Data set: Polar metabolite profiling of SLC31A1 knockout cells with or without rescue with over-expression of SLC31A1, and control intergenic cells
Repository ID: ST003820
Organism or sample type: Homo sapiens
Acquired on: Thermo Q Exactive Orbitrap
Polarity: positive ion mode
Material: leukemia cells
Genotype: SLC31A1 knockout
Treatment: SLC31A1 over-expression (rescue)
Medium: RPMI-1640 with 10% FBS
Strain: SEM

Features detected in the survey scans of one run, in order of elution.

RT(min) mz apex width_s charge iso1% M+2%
10.40 129.066 3.7e5 75 - - -
10.40 289.103 3.3e5 21 - - -
10.40 260.053 2.1e5 13 - - -
10.40 185.092 1.9e5 48 - - -
10.40 276.191 1.8e5 8 - - -
10.42 153.000 6.0e5 94 - - -
10.42 294.054 3.4e5 107 - - -
10.42 178.071 2.2e5 38 - - -
10.42 397.165 1.9e5 34 - - -
10.45 222.051 4.4e5 14 - - -
10.45 78.055 3.2e5 54 - - -
10.45 255.009 2.8e5 21 - - -
10.45 262.151 2.0e5 14 - - -
10.45 219.134 1.6e5 35 - - -
10.48 171.040 2.4e6 11 1 6 -
10.48 215.066 2.7e5 37 - - -
10.48 492.008 2.7e5 16 - - -
10.48 868.139 2.1e5 14 - - -
10.48 232.093 1.8e5 27 - - -
10.48 174.998 1.6e5 11 - - -
10.48 236.124 1.5e5 10 - - -
10.48 149.055 1.5e5 34 - - -
10.50 276.119 9.4e5 22 1 13 -
10.50 213.048 2.9e5 13 - - -
10.50 126.066 2.8e5 236 - - -
10.50 218.066 2.8e5 21 - - -
10.50 255.065 2.7e5 11 - - -
10.53 191.066 1.2e6 18 - - -
10.53 277.139 8.9e5 11 - - -
10.53 275.087 4.1e5 14 - - -
10.53 274.975 3.0e5 16 - - -
10.53 347.167 1.8e5 14 - - -
10.56 206.066 8.3e5 14 - - -
10.56 235.092 7.9e5 19 - - -
10.56 211.071 4.8e5 13 - - -
10.56 210.061 4.6e5 16 - - -
10.56 192.087 4.5e5 14 - - -
10.56 232.045 2.7e5 11 - - -
10.56 230.066 2.5e5 34 - - -
10.56 176.092 2.2e5 21 - - -
10.56 143.081 2.2e5 114 - - -
10.56 235.056 1.9e5 14 - - -
10.56 160.060 1.8e5 29 - - -
10.56 137.046 1.7e5 18 - - -
10.56 275.037 1.6e5 10 - - -
10.58 224.076 1.7e6 40 1 7 -
10.58 209.003 7.7e5 14 - - -
10.58 187.071 6.6e5 14 - - -
10.58 155.081 3.6e5 31 - - -
10.58 173.056 3.1e5 18 - - -
10.58 349.054 3.1e5 13 - - -
10.58 194.066 3.1e5 34 - - -
10.58 277.103 2.8e5 13 - - -
10.58 276.071 2.8e5 32 - - -
10.58 101.071 2.8e5 48 - - -
10.58 248.077 2.6e5 50 - - -
10.58 186.040 2.3e5 37 - - -
10.58 249.045 2.2e5 11 - - -
10.58 294.082 1.9e5 38 - - -
10.61 284.098 9.6e5 14 - - -
10.61 142.050 5.7e5 77 - - -
10.61 278.087 5.0e5 19 - - -
10.61 226.180 4.6e5 443 - - -
10.61 232.140 4.4e5 14 - - -
10.61 112.039 3.6e5 26 - - -
10.61 252.993 3.2e5 14 - - -
10.61 242.066 3.0e5 26 - - -
10.61 232.081 2.8e5 30 - - -
10.61 192.050 2.5e5 18 - - -
10.61 154.044 2.4e5 456 - - -
10.61 117.102 2.0e5 66 - - -
10.61 179.066 2.0e5 13 - - -
10.61 428.276 1.9e5 145 - - -
10.61 271.092 1.9e5 10 - - -
10.64 190.107 1.3e6 240 1 11 -
10.64 262.103 8.0e5 21 1 14 -
10.64 231.011 6.6e5 11 - - -
10.64 260.076 5.9e5 30 - - -
10.64 142.026 5.0e5 11 - - -
10.64 264.071 3.0e5 14 - - -
10.64 128.034 2.8e5 59 - - -
10.64 482.998 2.2e5 21 - - -
10.64 293.098 2.1e5 30 - - -
10.64 124.041 1.7e5 35 - - -
10.66 202.082 6.8e5 11 - - -
10.66 236.076 4.5e5 29 - - -
10.66 245.077 3.9e5 21 - - -
10.66 164.055 2.7e5 22 - - -
10.69 221.077 1.0e6 18 - - -
10.69 219.097 3.7e5 21 - - -
10.72 501.030 7.5e5 19 1 25 -
10.72 204.050 5.2e5 14 - - -
10.72 314.108 2.5e5 18 - - -
10.72 504.965 1.9e5 14 - - -
10.74 338.076 8.4e5 13 - - -
10.74 242.077 3.0e5 29 - - -
10.74 155.129 2.2e5 26 - - -
10.74 183.040 2.2e5 21 - - -
10.77 76.076 6.3e5 21 - - -
10.77 218.125 5.5e5 13 - - -
10.77 336.023 3.4e5 24 - - -
10.77 142.948 2.4e5 14 - - -
10.77 500.023 2.3e5 14 - - -
10.77 203.007 1.6e5 14 - - -
10.80 127.050 2.0e5 78 - - -
10.82 335.074 1.6e6 11 1 9 -
10.82 260.197 5.9e5 19 - - -
10.82 150.998 2.8e5 18 - - -
10.82 357.056 2.3e5 11 - - -
10.82 228.050 2.3e5 16 - - -
10.82 199.035 1.7e5 13 - - -
10.82 222.982 1.7e5 14 - - -
10.82 249.072 1.6e5 27 - - -
10.85 475.095 1.9e5 18 - - -
10.88 110.071 1.0e6 38 - - -
10.88 231.061 9.3e5 13 - - -
10.88 244.079 2.5e5 6 - - -
10.88 830.925 2.0e5 18 - - -
10.88 234.061 2.0e5 37 - - -
10.90 248.087 6.7e5 14 - - -
10.90 290.146 4.8e5 11 - - -
10.90 141.066 4.7e5 27 - - -
10.90 158.092 2.9e5 22 - - -
10.90 261.121 2.6e5 13 - - -
10.90 285.094 1.7e5 14 - - -
10.90 244.093 1.6e5 14 - - -
10.90 161.056 1.6e5 45 - - -
10.93 706.656 1.0e6 24 - - -
10.93 234.077 8.3e5 11 - - -
10.93 618.575 4.7e5 26 - - -
10.93 712.223 4.5e5 13 - - -
10.93 712.151 4.4e5 13 - - -
10.93 766.547 4.2e5 13 - - -
10.93 258.072 3.5e5 24 - - -
10.93 304.161 3.5e5 10 - - -
10.93 272.088 3.4e5 11 - - -
10.93 389.130 3.2e5 10 - - -
10.93 746.098 3.1e5 11 - - -
10.93 170.058 3.1e5 14 - - -
10.93 184.067 3.0e5 10 - - -
10.93 360.140 3.0e5 13 - - -
10.93 391.101 2.9e5 8 - - -
10.93 988.314 2.5e5 34 - - -
10.93 189.123 2.5e5 145 - - -
10.93 262.139 2.1e5 8 - - -
10.93 280.066 2.0e5 13 - - -
10.93 246.061 2.0e5 14 - - -
10.93 73.076 2.0e5 58 - - -
10.93 725.926 1.9e5 6 - - -
10.93 279.082 1.8e5 32 - - -
10.93 273.072 1.6e5 14 - - -
10.93 222.061 1.6e5 53 - - -
10.93 988.714 1.6e5 26 - - -
10.96 238.056 1.7e6 14 1 8 -
10.96 201.050 1.2e6 30 1 7 49
10.96 823.763 1.2e6 26 - - -
10.96 205.155 5.8e5 14 - - -
10.96 766.623 4.7e5 29 - - -
10.96 830.341 3.9e5 19 - - -
10.96 229.045 3.7e5 16 - - -
10.96 187.035 3.1e5 10 - - -
10.96 712.007 2.8e5 35 - - -
10.96 706.942 1.8e5 27 - - -
10.96 167.081 1.8e5 104 - - -
10.96 244.066 1.6e5 13 - - -
10.96 649.931 1.6e5 16 - - -
10.98 447.067 5.7e5 13 - - -
10.98 192.050 4.1e5 21 - - -
10.98 324.059 3.5e5 14 - - -
10.98 906.191 3.3e5 11 - - -
10.98 263.054 1.6e5 10 - - -
11.01 710.036 1.7e6 11 1 32 14
11.01 705.797 1.0e6 22 1 52 -
11.01 627.949 1.0e6 16 1 25 15
11.01 905.917 3.3e5 16 - - -
11.01 767.085 2.7e5 24 - - -
11.01 212.104 2.7e5 24 - - -
11.01 186.160 2.1e5 171 - - -
11.01 184.181 2.0e5 454 - - -
11.01 906.281 1.7e5 21 - - -
11.04 618.450 1.1e6 24 - - -
11.04 824.097 5.6e5 26 - - -
11.04 563.923 3.8e5 14 - - -
11.04 711.937 2.7e5 27 - - -
11.04 620.073 2.0e5 14 - - -
11.04 619.948 1.9e5 27 - - -
11.06 706.513 1.7e6 26 - - -
11.06 546.999 1.4e6 13 1 28 17
11.06 823.596 1.4e6 21 - - -
11.06 551.952 1.2e6 13 1 26 18
11.06 617.698 1.2e6 19 1 19 -
11.06 823.429 9.0e5 22 2 107 -
11.06 830.508 7.1e5 16 - - -
11.06 830.592 6.7e5 21 - - -
11.06 567.970 6.4e5 14 1 18 -
11.06 830.674 5.8e5 24 - - -
11.06 766.932 5.5e5 14 - - -
11.06 712.079 5.4e5 21 - - -
11.06 823.262 5.3e5 27 1 61 -
11.06 273.037 4.7e5 16 - - -
11.06 525.030 4.5e5 13 - - -
11.06 348.070 3.6e5 19 - - -
11.06 431.384 3.4e5 145 - - -
11.06 767.163 3.1e5 19 - - -
11.06 830.843 3.1e5 32 - - -
11.06 708.511 3.0e5 26 - - -
11.06 545.960 2.6e5 16 - - -
11.06 830.258 2.6e5 24 - - -
11.06 560.925 2.6e5 11 - - -
11.06 139.018 2.6e5 21 - - -
11.06 601.952 2.5e5 10 - - -
11.06 553.061 2.5e5 13 - - -
11.06 711.865 2.5e5 30 - - -
11.06 905.826 2.3e5 24 - - -
11.06 987.912 1.9e5 34 - - -
11.06 988.514 1.7e5 26 - - -
11.09 154.097 1.2e6 30 - - -
11.09 766.700 9.5e5 8 - - -
11.09 194.084 9.1e5 38 1 10 -
11.09 830.425 4.8e5 24 3 113 -
11.09 109.101 3.9e5 456 - - -
11.09 346.124 3.3e5 18 - - -
11.09 906.007 3.0e5 13 - - -
11.09 611.977 3.0e5 16 - - -
11.09 533.999 2.8e5 16 - - -
11.09 708.653 2.7e5 18 - - -
11.09 212.105 2.5e5 18 - - -
11.09 169.133 2.5e5 453 - - -
11.09 906.100 2.3e5 43 - - -
11.09 213.094 1.9e5 11 - - -
11.09 97.991 1.8e5 16 - - -
11.12 139.123 1.7e6 649 - - -
11.12 766.855 8.8e5 10 - - -
11.12 766.778 6.6e5 10 - - -
11.12 767.008 2.9e5 51 - - -
11.14 737.995 5.4e5 13 1 42 -
11.14 261.072 5.3e5 14 - - -
11.14 308.098 3.2e5 14 - - -
11.14 233.077 2.8e5 16 - - -
11.14 988.114 2.7e5 29 - - -
11.14 288.082 2.4e5 27 - - -
11.14 212.084 2.1e5 24 - - -
11.14 720.509 1.9e5 18 - - -
11.14 720.223 1.8e5 27 - - -
11.17 584.089 2.3e6 13 1 18 5
11.17 281.099 4.7e5 32 - - -
11.17 766.467 2.7e5 27 - - -
11.17 759.976 2.6e5 13 - - -
11.17 217.045 2.3e5 11 - - -
11.17 164.128 2.0e5 34 - - -
11.17 337.172 1.9e5 11 - - -
11.17 270.083 1.8e5 21 - - -
11.17 400.244 1.7e5 133 - - -
11.17 282.083 1.6e5 43 - - -
11.17 513.095 1.6e5 13 - - -
11.17 214.034 1.5e5 14 - - -
11.20 266.088 5.3e5 32 - - -
11.20 426.991 3.2e5 13 - - -
11.20 314.108 2.6e5 18 - - -
11.20 567.062 2.6e5 13 - - -
11.20 342.139 2.4e5 16 - - -
11.20 97.029 1.6e5 11 - - -
11.22 210.061 1.5e6 10 - - -
11.22 589.045 6.8e5 14 1 22 -
11.22 291.082 2.2e5 16 - - -
11.22 708.224 2.1e5 18 - - -
11.22 252.071 1.6e5 42 - - -
11.25 366.096 4.3e5 11 - - -
11.25 319.063 4.2e5 14 - - -
11.25 398.069 3.5e5 11 - - -
11.25 137.059 3.2e5 53 - - -
11.25 369.100 3.1e5 11 - - -
11.25 611.027 1.8e5 10 - - -
11.25 136.067 1.7e5 37 - - -
11.28 231.061 1.3e6 11 - - -
11.28 236.076 7.6e5 14 - - -
11.28 191.066 6.5e5 14 - - -
11.28 206.066 5.4e5 16 - - -
11.28 231.011 3.1e5 16 - - -
11.28 832.088 1.7e5 21 - - -
11.30 319.114 8.5e5 13 - - -
11.30 223.046 2.8e5 14 - - -
11.30 310.201 1.6e5 77 - - -
11.33 175.144 1.5e6 14 1 8 -
11.33 252.993 7.2e5 34 - - -
11.33 744.083 5.9e5 14 1 27 -
11.33 217.129 4.5e5 40 - - -
11.33 829.091 3.9e5 26 - - -
11.33 172.060 2.6e5 14 - - -
11.33 712.007 2.5e5 11 - - -
11.33 341.096 2.4e5 11 - - -
11.33 482.997 2.4e5 21 - - -
11.33 254.175 2.1e5 237 - - -
11.36 161.128 1.3e6 42 - - -
11.36 621.820 5.4e5 22 - - -
11.36 303.047 4.2e5 13 - - -
11.36 364.065 2.2e5 14 - - -
11.36 150.998 2.0e5 16 - - -
11.41 709.649 1.7e6 40 1 44 -
11.41 177.050 1.5e6 11 - - -
11.41 134.045 9.9e5 13 - - -
11.41 159.040 2.7e5 8 - - -
11.41 158.045 2.2e5 14 - - -
11.41 356.967 1.7e5 29 - - -
11.41 88.039 1.6e5 14 - - -
11.44 343.054 2.3e6 13 1 12 8
11.44 199.032 1.6e6 11 - - -
11.44 827.756 1.6e6 31 1 73 -
11.44 362.119 1.5e6 13 1 16 -
11.44 621.445 1.3e6 47 - - -
11.44 427.095 8.3e5 13 1 16 -
11.44 993.507 7.4e5 27 - - -
11.44 287.087 4.0e5 13 - - -
11.44 631.171 3.7e5 8 - - -
11.44 408.161 3.1e5 11 - - -
11.44 436.193 3.0e5 11 - - -
11.44 620.073 1.9e5 8 - - -
11.44 78.897 1.7e5 39 - - -
11.46 431.102 1.4e6 11 1 12 -
11.46 144.102 9.3e5 40 - - -
11.46 993.707 7.7e5 29 - - -
11.46 375.115 7.5e5 11 - - -
11.46 621.068 5.7e5 18 - - -
11.46 143.118 3.4e5 38 - - -
11.46 247.056 3.1e5 18 - - -
11.46 434.106 2.2e5 10 - - -
11.46 621.945 2.0e5 45 - - -
11.49 621.194 1.1e6 32 2 80 -
11.52 710.508 1.7e6 37 - - -
11.52 484.277 1.3e6 18 1 24 -
11.52 993.908 7.3e5 31 - - -
11.52 404.025 7.0e5 14 - - -
11.52 181.008 4.7e5 35 - - -
11.52 994.108 3.5e5 29 - - -
11.52 993.106 2.5e5 40 - - -
11.54 993.306 5.0e5 35 1 37 -
11.57 621.319 1.7e6 39 - - -
11.57 158.173 1.1e6 59 - - -
11.57 262.139 1.6e5 10 - - -
11.60 229.045 3.3e5 14 - - -
11.60 127.061 2.4e5 120 - - -
11.60 142.097 2.0e5 26 - - -
11.60 710.935 2.0e5 47 - - -
11.60 746.099 1.8e5 35 - - -
11.60 829.422 1.7e5 29 - - -
11.62 621.570 1.2e6 37 - - -
11.62 238.056 5.8e5 13 - - -
11.62 290.146 5.2e5 13 - - -
11.68 260.040 4.2e5 24 - - -
11.68 712.363 2.6e5 34 - - -
11.71 152.047 6.4e5 242 - - -
11.71 177.102 3.2e5 39 - - -
11.71 712.507 2.8e5 32 - - -
11.71 766.547 1.8e5 16 - - -
11.73 711.077 2.7e5 35 - - -
11.73 261.121 2.2e5 37 - - -
11.76 191.139 5.6e5 18 - - -
11.76 89.107 5.1e5 31 - - -
11.76 129.139 4.7e5 24 - - -
11.76 830.924 2.3e5 23 - - -
11.76 467.997 1.8e5 13 - - -
11.79 160.076 1.7e6 39 1 11 -
11.79 205.155 5.2e5 13 - - -
11.79 343.085 2.2e5 15 - - -
11.79 174.112 1.6e5 59 - - -
11.81 170.092 5.0e5 44 - - -
11.81 268.104 4.5e5 178 - - -
11.81 344.109 4.3e5 15 - - -
11.81 273.254 2.1e5 236 - - -
11.84 333.043 1.8e5 15 - - -
11.87 831.090 2.1e5 8 - - -
11.87 224.998 1.7e5 13 - - -
11.89 238.038 6.4e5 10 - - -
11.89 268.066 4.8e5 13 - - -
11.89 274.067 4.6e5 10 - - -
11.89 144.987 3.5e5 13 - - -
11.89 216.050 2.8e5 10 - - -
11.89 252.071 1.9e5 13 - - -
11.92 619.167 1.0e6 14 1 18 -
11.92 248.076 7.0e5 11 - - -
11.92 635.142 6.6e5 11 1 22 -
11.92 278.087 4.8e5 13 - - -
11.92 454.097 3.7e5 13 - - -
11.92 264.071 2.6e5 27 - - -
11.92 669.079 2.3e5 16 - - -
11.92 186.040 2.0e5 21 - - -
11.92 234.061 1.9e5 16 - - -
11.95 277.103 1.3e6 13 1 10 -
11.95 616.163 1.0e6 14 1 20 11
11.95 238.056 4.0e5 14 - - -
11.95 259.092 4.0e5 14 - - -
11.95 289.066 2.4e5 16 - - -
11.95 280.066 1.8e5 14 - - -
11.97 307.084 5.0e5 13 2 27 -
12.00 123.040 2.1e6 16 1 11 14
12.00 164.067 1.3e6 29 1 11 15
12.00 195.025 9.9e5 11 1 8 12
12.00 156.991 3.8e5 14 - - -
12.00 228.975 3.2e5 11 - - -
12.00 141.051 2.8e5 18 - - -
